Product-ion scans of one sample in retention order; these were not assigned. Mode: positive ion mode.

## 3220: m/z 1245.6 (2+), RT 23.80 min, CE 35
407.3|117
419.3|385
437.2|702
455.3|167
581.1|210
595.3|438
599.2|105
613.1|363
631.2|605
739.1|308
757.1|303
775.2|650
793.2|670
811.1|254
937.1|999
938.9|102
957.2|95
1009.3|88
1083.1|337
1099.0|343
1288.1|307
1289.1|149

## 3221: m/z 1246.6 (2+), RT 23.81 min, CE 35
419.4|409
437.4|552
438.3|93
455.3|286
581.2|222
595.3|420
599.2|187
612.9|141
613.5|123
631.1|558
739.2|179
756.9|147
775.1|610
776.3|153
793.1|574
811.3|198
937.2|999
938.3|174
939.1|253
1082.6|100
1083.3|182
1099.3|441

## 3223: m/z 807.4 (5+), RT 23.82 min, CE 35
787.4|69
788.0|57
793.1|41
923.4|37
947.8|70
961.7|69
962.8|37
965.1|60
966.7|65
969.6|65
972.2|311
973.1|132
976.1|249
976.8|248
977.7|48
979.6|82
980.5|60
981.5|39
984.0|689
984.7|999
985.5|82

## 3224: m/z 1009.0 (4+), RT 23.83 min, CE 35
937.8|158
955.0|198
955.8|239
958.2|223
962.6|999
963.6|192
972.6|344
976.1|198
977.4|361
984.1|497
993.3|189
1154.3|276
1201.8|182
1207.0|387
1215.8|390
1216.7|934
1217.6|160
1302.9|296
1306.0|318
1311.4|328
1312.2|499
1312.9|352

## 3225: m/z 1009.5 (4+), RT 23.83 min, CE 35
951.0|417
958.5|349
962.0|483
962.8|999
976.2|408
977.1|325
981.1|289
984.0|478
984.8|460
1183.0|236
1201.4|291
1210.3|214
1215.8|753
1216.5|643
1217.1|463
1239.9|215
1250.2|312
1268.6|210
1306.5|292
1311.7|643
1312.5|393
1313.4|205

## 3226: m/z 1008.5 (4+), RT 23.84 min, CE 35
937.8|274
950.9|300
953.8|256
955.4|273
956.2|260
962.5|662
980.0|383
984.4|634
993.2|267
1206.8|665
1207.5|300
1210.8|258
1215.8|976
1216.7|876
1250.7|262
1262.7|265
1279.8|277
1302.6|286
1306.3|368
1307.3|312
1312.1|999
1313.0|615

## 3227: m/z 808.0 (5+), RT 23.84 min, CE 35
787.4|34
788.1|33
947.5|42
966.1|33
972.5|235
976.1|190
976.8|143
977.5|49
979.7|36
980.9|70
983.6|34
984.5|999

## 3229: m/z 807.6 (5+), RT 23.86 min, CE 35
787.5|40
947.4|38
972.0|95
972.7|140
976.2|228
977.1|135
980.9|41
983.7|84
984.5|999

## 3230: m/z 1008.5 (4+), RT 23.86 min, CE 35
940.8|168
944.4|205
950.8|171
954.9|171
962.3|590
963.1|434
968.4|148
971.7|216
977.1|514
984.3|319
985.0|281
987.2|154
1154.4|483
1200.9|271
1206.5|350
1207.7|477
1216.1|999
1217.1|396
1235.4|144
1302.1|247
1311.9|959
1312.7|335

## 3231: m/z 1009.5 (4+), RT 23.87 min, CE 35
950.8|447
951.8|183
955.1|185
958.0|253
962.3|845
963.0|350
972.9|232
979.5|209
980.5|228
984.3|726
985.2|185
991.2|190
1154.6|210
1182.9|188
1207.3|215
1215.8|644
1216.7|999
1296.4|262
1302.4|234
1307.3|199
1311.7|551
1312.6|475

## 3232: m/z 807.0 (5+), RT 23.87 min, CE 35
787.5|53
947.3|57
960.6|33
966.4|39
971.9|189
972.7|191
976.2|267
977.0|160
979.8|43
980.8|96
983.8|157
984.5|999

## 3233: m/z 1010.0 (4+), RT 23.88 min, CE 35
955.7|133
957.7|218
958.7|101
962.5|999
963.5|124
973.2|112
984.2|538
984.9|170
1153.9|138
1154.6|124
1206.9|129
1207.6|130
1210.4|112
1215.9|505
1216.5|660
1217.2|340
1250.3|136
1303.2|154
1306.6|217
1311.5|312
1312.4|755
1313.3|230

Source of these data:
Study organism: Glycine max
MS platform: LTQ-FT (Thermo Fisher Scientific)
This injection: cultivar: Kamogawashichiri; tissue: green seed; organism: Glycine max
Project: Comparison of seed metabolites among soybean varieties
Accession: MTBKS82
